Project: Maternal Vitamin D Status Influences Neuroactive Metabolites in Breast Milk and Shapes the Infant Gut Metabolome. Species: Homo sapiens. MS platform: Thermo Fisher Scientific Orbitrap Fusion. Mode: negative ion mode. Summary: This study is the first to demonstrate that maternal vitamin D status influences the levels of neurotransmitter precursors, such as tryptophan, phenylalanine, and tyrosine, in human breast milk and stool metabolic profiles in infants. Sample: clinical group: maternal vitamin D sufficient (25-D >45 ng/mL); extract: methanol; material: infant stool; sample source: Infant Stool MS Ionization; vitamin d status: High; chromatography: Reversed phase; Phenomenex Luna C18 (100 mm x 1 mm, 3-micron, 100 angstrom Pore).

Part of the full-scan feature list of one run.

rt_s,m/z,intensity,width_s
1166,362.9827,2.7e4,14
1166,176.8433,3.0e4,65
1168,424.2468,2.8e4,10
1169,117.0192,5.5e4,4
1169,386.1721,5.1e4,12
1169,117.9286,4.1e4,10
1169,362.9562,2.6e4,9
1170,360.2575,1.2e5,12
1171,492.2815,2.1e4,8
1172,445.1900,1.3e5,14
1172,364.1595,8.0e4,15
1172,545.2791,2.1e4,35
1173,117.0192,5.7e4,3
1175,365.1673,2.2e4,15
1176,192.9288,3.0e4,75
1178,410.2214,6.1e4,10
1178,192.9288,3.3e4,41
1178,117.0192,5.1e4,6
1179,492.1807,3.7e4,10
1180,500.2325,2.8e4,13
1181,307.8558,2.3e4,113
1182,374.2369,6.3e4,13
1182,362.9826,2.4e4,14
1182,112.9855,7.7e4,18
1183,431.1838,3.5e4,8
1183,328.6634,2.8e4,50
1185,117.0192,5.4e4,12
1185,117.9286,4.3e4,18
1187,362.9830,2.3e4,9
1188,344.2802,8.9e4,8
1188,328.1617,7.8e4,52
1188,311.2227,6.2e4,9
1188,533.2790,4.5e4,17
1188,239.1289,2.4e4,11
1189,362.9554,2.4e4,4
1191,514.2844,6.2e4,13
1192,413.1904,3.6e4,28
1193,479.1721,2.2e4,25
1193,530.2794,2.2e4,19
1194,511.2735,9.9e4,26
1194,435.2750,3.4e4,11
1194,489.2328,2.1e4,13
1195,383.1279,3.4e4,20
1195,319.1911,2.0e4,9
1196,413.1802,5.7e4,27
1197,337.2382,6.3e4,9
1200,145.0506,3.4e4,11
1200,362.9828,2.4e4,18
1201,443.2107,2.1e4,58
1201,362.9554,2.5e4,5
1203,369.9797,6.0e4,8
1204,457.1537,9.6e4,26
1205,145.0506,3.4e4,3
1206,145.0506,3.3e4,6
1208,295.1549,2.7e4,9
1208,146.9233,2.1e4,42
1208,362.9558,2.5e4,9
1208,202.0713,2.0e4,3
1209,517.2955,2.8e4,9
1209,117.0192,5.5e4,23
1209,362.9828,2.4e4,10
1211,112.9855,7.9e4,17
1211,383.1531,2.8e4,24
1211,362.9565,2.5e4,11
1213,146.9386,6.2e4,128
1213,117.9286,4.5e4,18
1213,313.2384,2.9e4,11
1214,145.0506,3.5e4,7
1215,481.3535,6.8e4,9
1215,400.2524,6.8e4,13
1217,437.3122,2.8e4,7
1218,385.1323,4.7e4,33
1218,437.2723,3.8e4,5
1219,539.2163,3.4e4,12
1219,209.0948,2.8e4,17
1219,362.9830,2.3e4,8
1219,537.2157,7.5e4,12
1220,362.9554,2.2e4,4
1220,339.1808,2.0e4,9
1220,582.2129,5.5e4,12
1221,427.2620,9.3e4,10
1221,109.3228,2.0e4,11
1221,509.2213,3.7e4,11
1221,538.2190,2.5e4,11
1221,536.2080,2.2e4,10
1222,131.0713,8.5e4,4
1223,429.1952,7.7e4,18
1224,409.3433,6.5e4,11
1224,362.9561,2.4e4,6
1224,202.0714,2.0e4,3
1226,625.3437,4.9e4,10
1226,538.3152,5.0e4,22
1226,611.3643,3.3e4,10
1226,516.3082,2.8e4,41
1226,362.9826,2.4e4,8
1228,131.0713,9.5e4,39
1228,472.2455,9.3e4,25
1228,515.3048,9.0e4,39
1228,203.9366,2.6e4,214
1231,192.9288,2.7e4,6
